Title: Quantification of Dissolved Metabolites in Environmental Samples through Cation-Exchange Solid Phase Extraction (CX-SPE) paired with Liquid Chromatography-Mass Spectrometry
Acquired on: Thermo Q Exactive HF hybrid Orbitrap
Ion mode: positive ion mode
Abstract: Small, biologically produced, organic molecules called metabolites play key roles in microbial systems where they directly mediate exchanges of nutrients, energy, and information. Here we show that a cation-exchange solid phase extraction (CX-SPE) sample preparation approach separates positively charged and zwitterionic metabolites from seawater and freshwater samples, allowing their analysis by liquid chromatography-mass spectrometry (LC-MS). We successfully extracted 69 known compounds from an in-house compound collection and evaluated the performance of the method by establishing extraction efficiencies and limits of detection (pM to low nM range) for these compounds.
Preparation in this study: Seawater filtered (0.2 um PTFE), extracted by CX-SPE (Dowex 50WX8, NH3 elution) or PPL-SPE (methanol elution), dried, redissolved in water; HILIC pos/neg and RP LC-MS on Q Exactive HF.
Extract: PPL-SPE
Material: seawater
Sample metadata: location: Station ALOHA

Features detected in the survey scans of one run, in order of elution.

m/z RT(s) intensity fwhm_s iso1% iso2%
398.125 314 3.3e4 228 - -
137.071 314 2.5e4 49 - -
121.076 314 2.0e4 30 - -
384.978 314 1.9e4 8 - -
695.145 314 1.8e4 6 - -
250.144 314 1.8e4 9 - -
236.081 315 2.6e4 68 - -
175.140 315 2.5e4 18 - -
355.102 315 2.2e4 8 - -
216.124 315 2.1e4 14 - -
148.112 315 1.8e4 22 - -
371.229 315 1.6e4 7 - -
318.170 316 2.8e4 186 - -
289.139 316 2.3e4 15 - -
354.051 316 2.0e4 26 - -
282.170 316 1.9e4 32 - -
236.128 317 3.1e4 127 - -
177.113 317 1.6e4 9 - -
254.139 318 2.8e4 43 - -
209.129 318 2.5e4 70 - -
149.014 318 2.3e4 20 - -
309.145 318 2.1e4 31 - -
289.176 318 1.9e4 23 - -
79.042 319 4.2e4 402 - -
276.144 319 2.7e4 57 - -
226.211 319 2.1e4 11 - -
164.107 319 2.0e4 26 - -
85.040 319 1.9e4 8 - -
235.108 319 1.7e4 17 - -
178.058 320 3.9e4 109 - -
388.196 320 2.0e4 30 - -
493.327 320 2.0e4 6 - -
164.067 320 1.6e4 5 - -
279.159 321 1.9e4 15 - -
277.140 322 2.1e4 18 - -
78.956 323 2.3e4 32 - -
204.196 323 2.2e4 17 - -
251.223 323 1.8e4 19 - -
100.087 323 1.6e4 8 - -
302.305 325 4.4e4 232 - -
